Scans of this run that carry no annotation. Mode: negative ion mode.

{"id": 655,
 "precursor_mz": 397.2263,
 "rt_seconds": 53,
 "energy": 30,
 "ions": [[202.079,5],[203.086,2],[352.040,100],[397.226,3]]}

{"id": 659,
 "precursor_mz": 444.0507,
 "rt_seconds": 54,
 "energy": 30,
 "ions": [[78.919,5],[79.957,4],[80.917,25],[202.055,4],[202.079,56],[203.086,30],[339.197,3],[340.203,3],[351.035,2],[397.026,100],[398.029,56],[399.024,13]]}

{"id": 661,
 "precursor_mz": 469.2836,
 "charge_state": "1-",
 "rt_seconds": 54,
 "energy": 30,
 "ions": [[53.064,3],[78.919,13],[80.917,14],[192.190,3],[202.079,100],[203.086,44],[250.038,3],[388.156,11],[389.158,4],[469.283,28]]}

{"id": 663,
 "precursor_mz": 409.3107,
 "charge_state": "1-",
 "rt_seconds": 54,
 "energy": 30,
 "ions": [[61.988,1],[78.919,1],[80.917,2],[119.017,1],[135.945,2],[183.066,1],[187.062,1],[202.079,5],[203.086,2],[221.030,1],[325.185,3],[391.237,1],[409.311,100]]}

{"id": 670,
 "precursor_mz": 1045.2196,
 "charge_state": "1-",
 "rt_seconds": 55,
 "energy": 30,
 "ions": [[202.079,100],[203.086,50],[563.090,7],[583.096,12],[603.104,13],[623.106,18],[643.115,17],[663.118,20],[683.121,24],[703.132,22],[723.140,23],[743.145,21],[763.153,9],[783.158,7]]}

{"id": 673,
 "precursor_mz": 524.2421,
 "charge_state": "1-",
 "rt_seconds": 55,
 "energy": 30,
 "ions": [[78.919,11],[78.959,12],[80.917,9],[135.981,17],[183.066,8],[192.007,8],[202.079,47],[203.087,24],[238.012,5],[259.242,9],[281.251,8],[301.218,5],[303.233,100],[304.236,11]]}

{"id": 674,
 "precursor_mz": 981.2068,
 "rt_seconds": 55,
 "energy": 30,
 "ions": [[202.079,100],[203.086,49],[519.082,17],[539.086,19],[559.096,31],[579.100,37],[599.108,45],[619.113,50],[639.120,46],[659.125,46],[679.134,42],[699.136,35],[719.142,19],[739.149,16]]}

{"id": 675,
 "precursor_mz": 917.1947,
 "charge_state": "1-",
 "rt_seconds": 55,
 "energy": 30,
 "ions": [[202.079,100],[203.086,42],[475.075,17],[495.083,22],[515.087,27],[535.093,30],[555.099,42],[575.106,57],[595.112,50],[615.119,52],[635.125,46],[655.133,33],[675.138,25],[695.145,18]]}

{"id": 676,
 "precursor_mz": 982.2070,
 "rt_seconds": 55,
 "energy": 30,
 "ions": [[202.079,100],[203.086,54],[579.098,18],[599.110,22],[600.109,14],[619.111,24],[620.113,15],[639.120,25],[640.119,15],[659.131,24],[679.131,20],[680.136,17],[699.145,13],[700.145,15]]}

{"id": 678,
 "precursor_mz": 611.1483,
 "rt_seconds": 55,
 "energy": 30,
 "ions": [[78.919,83],[78.959,5],[80.917,14],[99.009,10],[122.975,8],[135.945,13],[137.940,10],[152.996,10],[183.066,20],[202.055,6],[202.079,99],[203.086,46],[339.198,5],[611.149,100]]}

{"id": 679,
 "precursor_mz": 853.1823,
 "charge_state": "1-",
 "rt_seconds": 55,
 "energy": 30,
 "ions": [[202.079,100],[203.086,52],[431.068,23],[451.075,29],[471.080,47],[491.087,52],[511.093,84],[531.100,81],[551.107,96],[571.113,84],[572.119,19],[591.120,75],[611.127,53],[631.132,35]]}

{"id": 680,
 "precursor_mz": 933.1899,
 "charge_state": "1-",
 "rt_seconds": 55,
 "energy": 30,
 "ions": [[202.079,100],[202.102,7],[203.086,55],[445.046,6],[505.064,6],[525.073,7],[565.085,7],[571.099,7],[591.103,10],[611.108,13],[631.117,12],[651.125,10],[671.126,7],[691.140,6]]}

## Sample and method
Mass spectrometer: Thermo Orbitrap Exploris 120
Run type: pooled QC
Run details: chromatography: HILIC; ACQUITY UPLC BEH Amide (150 x 2.1 mm, 1.7 μm); material: Tumor cells
Project: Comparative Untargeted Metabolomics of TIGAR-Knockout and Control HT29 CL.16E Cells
